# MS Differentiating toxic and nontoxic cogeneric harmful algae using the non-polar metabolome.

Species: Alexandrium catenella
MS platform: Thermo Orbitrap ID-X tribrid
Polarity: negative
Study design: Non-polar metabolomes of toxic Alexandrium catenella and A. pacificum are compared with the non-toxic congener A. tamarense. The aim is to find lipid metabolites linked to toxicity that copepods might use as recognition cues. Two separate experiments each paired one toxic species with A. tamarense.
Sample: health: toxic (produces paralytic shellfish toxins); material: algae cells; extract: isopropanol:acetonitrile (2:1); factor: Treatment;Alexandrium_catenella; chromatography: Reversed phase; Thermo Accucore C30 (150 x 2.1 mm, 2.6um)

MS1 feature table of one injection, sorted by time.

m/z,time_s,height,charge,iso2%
1057.504,348,1.1e5,1,-
988.710,349,5.3e5,1,22
724.519,349,2.9e5,1,-
970.528,349,2.2e5,1,-
1906.050,349,1.1e5,-,-
678.529,349,2.0e5,1,-
483.009,349,9.5e4,-,-
1907.053,351,1.3e5,-,-
748.503,351,1.0e5,-,-
749.499,351,3.1e5,1,-
801.574,351,1.8e5,1,-
218.989,351,1.1e5,-,-
351.008,351,8.9e4,-,-
1020.676,352,1.8e5,1,35
1009.555,352,1.1e5,1,-
417.017,352,1.0e5,-,-
552.520,352,8.4e4,-,-
987.561,352,1.6e5,1,-
680.515,352,1.4e5,-,-
1662.873,352,1.4e5,1,77
593.082,352,1.3e5,-,-
982.528,352,1.0e5,-,-
1086.518,353,1.8e5,1,33
1045.679,353,1.7e5,1,-
1041.582,353,1.0e5,-,-
1303.816,353,9.2e4,1,-
159.975,354,4.6e5,-,-
971.666,354,1.6e5,-,-
1059.715,354,1.4e5,-,-
397.889,354,1.2e5,-,-
1014.734,354,1.0e5,-,-
895.577,354,8.7e4,-,-
926.673,354,8.3e4,-,-
999.697,354,4.4e5,1,25
156.981,354,1.6e5,-,-
697.048,354,9.5e4,-,-
218.989,354,9.1e4,-,-
1002.536,355,1.2e5,1,-
316.948,355,1.0e5,-,-
811.594,356,2.5e5,1,-
707.527,356,1.9e5,1,-
1069.613,356,1.8e5,1,24
1026.716,356,1.3e5,-,-
551.034,356,8.8e4,-,-
883.523,356,2.0e5,1,-
1100.799,356,1.7e5,1,35
1382.750,356,1.2e5,1,-
1013.730,356,1.1e5,-,-
672.870,356,1.0e5,2,-
242.987,356,9.8e4,-,-
351.008,356,8.8e4,-,-
368.999,356,8.8e4,-,-
509.459,357,2.6e5,1,-
1368.732,357,2.3e5,1,30
469.030,357,1.3e5,-,-
912.504,357,1.2e5,-,-
451.002,357,9.3e4,-,-
1027.566,358,5.1e5,1,22
1025.713,358,1.9e5,-,-
1111.747,358,1.4e5,1,31
339.007,358,1.2e5,-,-
283.001,358,8.5e4,-,-
709.562,358,1.8e5,1,-
1013.575,358,9.7e4,-,-
250.995,358,9.7e4,-,-
563.032,358,8.4e4,-,-
977.490,359,9.8e4,1,-
449.023,359,8.9e4,-,-
1071.682,359,2.7e5,1,23
455.014,359,1.3e5,-,-
735.578,359,1.1e5,1,-
809.609,359,1.1e5,1,-
1861.082,360,8.9e4,1,-
1460.036,361,8.5e4,1,81
831.636,361,1.1e5,1,-
1069.757,361,1.0e5,-,-
667.515,362,4.2e5,1,-
405.017,362,1.8e5,-,-
1041.705,362,1.5e5,1,-
1946.154,362,5.3e5,1,-
1131.552,362,1.2e5,1,-
986.544,362,1.2e5,-,-
972.716,362,1.0e5,1,-
1205.755,362,9.5e4,1,-
1043.683,362,9.1e4,1,-
1191.740,363,2.7e5,-,-
987.544,363,1.4e5,1,-
204.989,363,1.3e5,-,-
1127.576,363,9.1e4,1,-
236.996,363,1.0e5,-,-
355.019,364,1.7e5,-,-
341.145,364,1.2e5,-,-
601.029,364,1.1e5,-,-
1094.739,364,8.4e4,-,-
273.017,364,1.0e5,-,-
695.537,364,9.9e4,-,-
341.004,365,1.8e5,-,-
1147.713,366,1.6e5,1,-
345.104,366,1.6e5,-,-
180.989,366,9.8e4,-,-
351.008,366,9.0e4,-,-
569.022,366,8.7e4,-,-
383.014,366,8.6e4,-,-
299.099,366,3.5e5,-,-
248.961,366,3.0e5,-,-
777.565,366,2.0e5,1,-
579.027,366,1.1e5,-,-
479.091,366,8.7e4,-,-
401.005,366,8.4e4,-,-
537.018,367,1.0e5,-,-
719.547,367,3.9e5,1,-
973.681,367,1.1e5,1,-
561.036,367,9.0e4,-,-
935.618,367,8.7e4,1,-
681.512,367,8.5e4,-,-
883.667,367,8.5e4,1,-
945.647,368,4.8e5,1,-
602.528,368,2.4e5,-,-
919.631,368,2.3e5,1,20
1093.736,368,9.1e4,-,-
587.013,368,8.7e4,-,-
749.499,368,8.4e4,-,-
1579.131,368,2.0e5,1,73
1059.624,368,1.6e5,1,-
723.535,368,1.2e5,1,-
1018.512,369,1.7e5,-,-
1143.571,369,1.1e5,-,-
490.995,369,8.6e4,-,-
1147.547,369,3.0e5,-,-
925.682,369,2.6e5,-,-
1109.554,369,2.1e5,-,-
1108.588,369,1.8e5,1,-
985.700,369,1.8e5,-,-
1265.673,369,1.1e5,-,-
1149.550,369,1.0e5,-,-
1313.943,369,9.3e4,-,-
1129.555,370,3.2e5,-,-
1110.557,370,2.6e5,1,-
1124.557,370,2.3e5,-,-
1083.564,370,2.0e5,-,-
1913.224,370,1.8e5,1,71
1066.578,370,1.6e5,1,-
1175.577,370,1.3e5,-,-
1144.575,371,2.2e5,-,-
1121.698,371,1.8e5,1,-
1028.560,371,4.8e5,1,30
1576.132,371,3.1e5,1,77
1148.549,371,2.4e5,-,-
1986.155,371,1.4e5,-,-
1020.788,372,2.6e5,-,-
1002.476,372,2.4e5,-,-
1123.554,372,2.4e5,-,-
1192.743,372,2.3e5,-,-
1161.562,372,2.2e5,1,-
1010.561,372,1.9e5,-,-
1111.497,372,1.9e5,1,-
1021.803,372,1.9e5,-,-
200.859,372,1.8e5,-,-
1003.465,372,1.6e5,-,-
1259.750,372,1.4e5,1,-
1850.252,372,1.3e5,-,-
1143.542,372,1.2e5,-,-
1085.536,372,3.0e5,1,-
697.879,372,2.7e5,2,-
1055.561,372,2.3e5,1,-
1144.544,372,1.7e5,-,-
1434.889,372,1.3e5,-,-
1902.265,372,9.5e4,-,-
994.123,372,9.5e4,-,-
168.836,372,8.7e4,-,-
173.435,373,4.5e5,-,-
1004.544,373,3.1e5,-,-
1952.145,373,2.8e5,1,102
926.685,373,2.2e5,-,-
1099.551,373,2.1e5,1,-
1160.501,373,1.3e5,1,-
899.666,373,1.6e5,-,-
1098.735,373,1.2e5,-,-
1226.578,373,1.1e5,-,-
1097.731,373,1.0e5,-,-
1418.748,374,1.8e5,-,-
1903.096,374,1.4e5,-,-
170.833,374,1.3e5,-,-
1901.261,374,9.9e4,-,-
935.519,374,5.3e5,1,-
1848.083,374,4.4e5,1,-
1011.715,374,4.2e5,1,-
1266.793,374,4.0e5,1,50
1266.675,374,1.5e5,-,-
723.535,374,1.3e5,-,-
1302.792,374,1.1e5,1,-
1083.717,375,1.9e5,-,-
1082.714,375,1.6e5,-,-
1321.330,375,2.1e5,1,-
192.989,375,1.8e5,-,-
803.589,375,1.5e5,1,-
950.498,375,9.7e4,-,-
440.998,375,8.3e4,-,-
323.013,376,1.4e5,-,-
599.545,376,1.0e5,-,-
